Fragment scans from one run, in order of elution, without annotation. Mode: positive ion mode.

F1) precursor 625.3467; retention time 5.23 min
strong (>30%): 622.029
medium (5-30%): 623.032 540.007 477.988 558.017
weak (<5%): 475.994 393.971 455.986 541.009 413.976 415.974 331.954 478.992 457.983 351.961 289.941

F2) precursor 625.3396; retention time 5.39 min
strong (>30%): 622.029
medium (5-30%): 623.033 540.006 477.989
weak (<5%): 558.016 475.995 393.970 455.989 541.008 415.970 413.977 289.944 331.952 351.956 329.957 287.946 353.955 352.941

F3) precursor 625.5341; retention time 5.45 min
strong (>30%): 622.029
medium (5-30%): 623.031 540.006 477.989
weak (<5%): 558.017 455.987 475.992 541.008 393.970 413.976 331.952 415.974 457.983 478.991 289.944 269.935

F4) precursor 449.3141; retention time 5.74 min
strong (>30%): 449.312 241.129 170.092 432.323
medium (5-30%): 433.326 153.066 197.137 109.076 242.131 388.333 224.103 126.101 405.324 154.085 180.112 171.094 238.216 430.305
weak (<5%): 191.177

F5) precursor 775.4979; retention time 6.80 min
strong (>30%): 126.021 388.252
medium (5-30%): 263.237 245.228 389.253
weak (<5%): 127.024 264.239 128.019 109.101 123.117 95.085 390.253 135.116 246.230 163.145 147.116 165.163 161.132 189.168 137.130 151.148 133.101

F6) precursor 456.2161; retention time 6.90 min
strong (>30%): 456.216
weak (<5%): 148.001 341.205

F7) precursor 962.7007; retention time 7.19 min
strong (>30%): 480.345
medium (5-30%): 481.348 482.358 104.107 959.684 502.327 960.685
weak (<5%): 483.363 184.072 443.254 240.098 484.370 962.706 181.026 503.335

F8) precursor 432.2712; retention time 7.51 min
strong (>30%): 432.271
medium (5-30%): 170.041

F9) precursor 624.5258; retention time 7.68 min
strong (>30%): 622.029
medium (5-30%): 323.255 540.006 477.989
weak (<5%): 558.014 475.992 324.259 393.970 541.009 455.989 415.971 413.979

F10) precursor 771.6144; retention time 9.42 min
strong (>30%): 184.072
medium (5-30%): 195.004 185.078 125.002
weak (<5%): 768.588

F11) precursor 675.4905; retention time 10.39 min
strong (>30%): 675.496
medium (5-30%): 433.269 588.457 200.951 589.465
weak (<5%): 657.479 673.503 658.493 415.263 571.449 434.269 184.889 226.951

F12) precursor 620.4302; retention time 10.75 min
strong (>30%): 620.431 540.007
medium (5-30%): 558.017 477.988 413.977 331.949 284.812 393.972 317.877 415.971 455.996 80.949 348.248 226.947
weak (<5%): 602.025

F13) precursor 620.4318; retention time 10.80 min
strong (>30%): 620.430
medium (5-30%): 540.007 477.985 476.005
weak (<5%): 558.013 342.786 289.942 455.984 216.921 541.004 415.970 457.984 413.973 393.970 291.944

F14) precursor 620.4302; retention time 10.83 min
strong (>30%): 620.430
medium (5-30%): 540.008
weak (<5%): 558.021 226.951 541.012 477.985 216.920 413.970 475.992 295.893 158.961

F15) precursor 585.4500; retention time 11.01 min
strong (>30%): 585.449

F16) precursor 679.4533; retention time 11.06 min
strong (>30%): 611.464 612.469 620.430
medium (5-30%): 621.429 216.923 613.467 90.977 677.500 317.880
weak (<5%): 226.946

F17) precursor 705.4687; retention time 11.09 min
strong (>30%): 637.481 638.485
medium (5-30%): 639.487
weak (<5%): 226.951

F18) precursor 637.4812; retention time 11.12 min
strong (>30%): 637.482
weak (<5%): 311.293

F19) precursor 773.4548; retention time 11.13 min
strong (>30%): 637.482 638.484
medium (5-30%): 639.485
weak (<5%): 158.961 90.975 640.488 771.498

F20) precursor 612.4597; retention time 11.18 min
strong (>30%): 612.458 370.234
medium (5-30%): 609.425 371.238
weak (<5%): 372.232

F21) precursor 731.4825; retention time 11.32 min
strong (>30%): 663.496 560.502 561.505 664.499
medium (5-30%): 665.503 562.507

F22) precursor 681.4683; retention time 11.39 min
strong (>30%): 613.481 614.483
medium (5-30%): 615.489
weak (<5%): 90.977 299.195 326.219 226.951

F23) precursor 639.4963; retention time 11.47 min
strong (>30%): 639.495
weak (<5%): 283.265

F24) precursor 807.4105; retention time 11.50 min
strong (>30%): 639.496 640.500
medium (5-30%): 641.502 216.921

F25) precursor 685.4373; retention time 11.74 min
strong (>30%): 685.437

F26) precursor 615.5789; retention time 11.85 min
strong (>30%): 615.580
weak (<5%): 216.922

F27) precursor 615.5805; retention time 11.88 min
strong (>30%): 615.580 615.497

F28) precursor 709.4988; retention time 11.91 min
strong (>30%): 641.511 642.515
medium (5-30%): 643.520

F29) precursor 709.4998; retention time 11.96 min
strong (>30%): 641.512 642.515
medium (5-30%): 643.518
weak (<5%): 90.977 644.530 706.135 706.474 327.225 325.210

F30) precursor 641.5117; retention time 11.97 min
strong (>30%): 641.511
weak (<5%): 283.263

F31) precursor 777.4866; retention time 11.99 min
strong (>30%): 641.512 642.516
medium (5-30%): 643.523 615.497
weak (<5%): 616.501

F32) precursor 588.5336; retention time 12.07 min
strong (>30%): 588.535
medium (5-30%): 587.548

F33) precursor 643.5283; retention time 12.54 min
strong (>30%): 643.525
weak (<5%): 641.333

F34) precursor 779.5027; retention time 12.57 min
strong (>30%): 643.526 644.530
medium (5-30%): 645.535
weak (<5%): 90.976

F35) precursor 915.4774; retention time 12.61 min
strong (>30%): 226.951 158.962
medium (5-30%): 90.977 643.523 644.532 227.954

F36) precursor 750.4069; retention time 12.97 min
strong (>30%): 709.379 711.381 710.387
medium (5-30%): 616.560 712.383 226.955 368.952 158.965 216.920
weak (<5%): 617.565 436.939

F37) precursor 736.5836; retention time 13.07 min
strong (>30%): 668.597 669.597
medium (5-30%): 670.604 226.951 216.923
weak (<5%): 158.962

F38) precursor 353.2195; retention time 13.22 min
strong (>30%): 230.139 148.086
medium (5-30%): 124.086 231.131 254.137 213.118

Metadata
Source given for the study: food metagenome
Instrument: maXis
Method: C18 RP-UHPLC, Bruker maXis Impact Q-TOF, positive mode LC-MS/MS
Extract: ethanol
Material: food and beverage
Data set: Global Foodomics dataset 3500
